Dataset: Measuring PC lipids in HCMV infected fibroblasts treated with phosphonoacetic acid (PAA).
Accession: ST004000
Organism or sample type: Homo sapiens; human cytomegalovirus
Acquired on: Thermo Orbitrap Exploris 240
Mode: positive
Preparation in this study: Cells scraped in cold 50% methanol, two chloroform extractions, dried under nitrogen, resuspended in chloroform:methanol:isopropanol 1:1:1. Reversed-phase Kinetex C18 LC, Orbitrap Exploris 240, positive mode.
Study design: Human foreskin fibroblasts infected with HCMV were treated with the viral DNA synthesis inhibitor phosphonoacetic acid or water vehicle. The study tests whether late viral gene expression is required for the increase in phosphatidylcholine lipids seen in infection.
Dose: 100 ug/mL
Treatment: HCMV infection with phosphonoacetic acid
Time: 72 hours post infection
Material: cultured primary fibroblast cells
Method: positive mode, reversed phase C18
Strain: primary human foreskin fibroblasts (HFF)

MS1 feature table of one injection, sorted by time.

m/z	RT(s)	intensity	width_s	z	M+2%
734.4962	389	5.7e5	13	1	-
813.5029	389	5.1e5	6	-	-
862.6530	389	4.3e5	4	1	-
738.5642	389	3.8e5	6	1	-
955.4868	389	2.7e5	9	1	-
310.2311	389	2.4e5	19	-	-
421.3653	389	2.1e5	4	-	-
437.3599	389	2.0e5	5	-	-
1048.6746	390	7.7e5	5	1	18
634.4805	390	5.7e5	9	1	-
836.4631	390	5.2e5	7	1	-
866.5759	390	2.4e5	5	-	-
811.5319	390	2.2e5	7	-	-
835.4861	390	2.0e5	4	-	-
739.5139	390	1.9e5	7	-	-
716.4623	390	1.7e5	10	-	-
611.1841	390	9.5e4	8	-	-
804.5747	390	8.9e4	8	-	-
1026.6932	391	5.1e5	5	1	-
859.5150	391	4.3e5	4	-	-
828.5594	391	3.1e5	4	-	-
921.6984	391	2.9e5	4	-	-
551.5031	391	2.9e5	4	-	-
833.5146	391	2.8e5	8	-	-
640.5869	391	1.7e5	7	-	-
724.4890	391	1.3e5	13	-	-
590.4777	391	8.6e4	16	-	-
662.4753	392	6.1e5	7	1	-
900.5808	392	4.2e5	4	-	-
963.7452	392	2.9e5	5	-	-
1020.5820	392	2.4e5	4	-	-
684.4569	392	2.3e5	4	-	-
830.4935	392	1.4e5	16	-	-
677.5592	393	7.6e5	7	-	-
924.2705	393	5.2e5	4	1	57
808.5127	393	3.6e5	16	-	-
463.3780	393	2.9e5	5	-	-
890.5757	393	2.4e5	6	-	-
431.3514	393	1.9e5	4	-	-
760.5120	394	4.1e5	13	1	-
842.5901	394	2.3e5	14	-	-
216.1957	394	2.2e5	20	-	-
711.5407	394	7.9e5	7	1	-
875.5030	394	3.5e5	3	-	-
782.4957	394	1.9e5	17	-	-
883.5306	395	7.5e5	7	1	-
823.5459	395	6.1e5	7	1	-
601.5190	395	4.4e5	13	1	-
801.5635	395	3.6e5	5	-	-
896.6223	395	2.6e5	5	-	-
741.5519	395	2.0e5	8	-	-
809.5158	395	1.8e5	15	-	-
924.6534	395	1.8e5	5	-	-
664.4569	395	1.1e5	12	-	-
687.2010	395	1.1e5	7	-	-
536.5031	395	1.1e5	4	-	-
881.5124	396	8.6e5	6	1	-
563.4667	396	6.6e5	6	1	-
1017.4874	396	2.8e5	5	-	-
650.5718	396	2.4e5	6	-	-
664.5874	396	2.3e5	6	-	-
902.6854	396	2.0e5	6	-	-
365.3049	396	1.8e5	7	-	-
811.4817	396	1.8e5	8	-	-
622.5404	396	1.7e5	4	-	-
783.5521	396	1.5e5	9	-	-
742.4779	397	3.2e5	11	-	-
611.1845	397	1.8e5	7	-	-
916.5906	397	1.4e5	6	-	-
738.5483	398	8.1e5	4	1	-
716.5663	398	4.8e5	4	-	-
786.6003	398	1.6e5	26	-	-
761.5884	398	1.3e5	23	-	-
712.4905	399	4.0e5	7	1	-
710.4728	399	2.6e5	7	-	-
447.3467	399	2.2e5	13	-	-
750.5046	399	1.9e5	11	-	-
772.5472	399	1.3e5	21	-	-
779.5416	400	4.4e5	8	-	-
886.6226	400	3.6e5	4	-	-
734.5693	400	3.5e5	11	1	-
724.6921	400	2.5e5	5	-	-
652.6349	400	2.1e5	5	-	-
901.5189	401	6.0e5	7	-	-
964.6842	401	5.6e5	5	1	-
429.0887	401	3.9e5	4	-	-
1043.5025	401	3.9e5	5	-	-
559.5175	401	3.8e5	6	-	-
950.6685	401	3.6e5	5	-	-
581.5726	401	2.9e5	4	-	-
610.1840	401	2.4e5	23	-	-
686.2013	401	2.3e5	40	-	-
663.4534	401	2.3e5	14	-	-
743.4813	401	2.1e5	10	-	-
710.6769	401	2.0e5	6	-	-
226.2529	402	4.6e5	4	-	-
922.6381	402	4.3e5	5	1	-
772.5186	402	3.2e5	4	-	-
1257.7805	402	2.5e5	4	-	-
282.2791	402	1.3e5	5	-	-
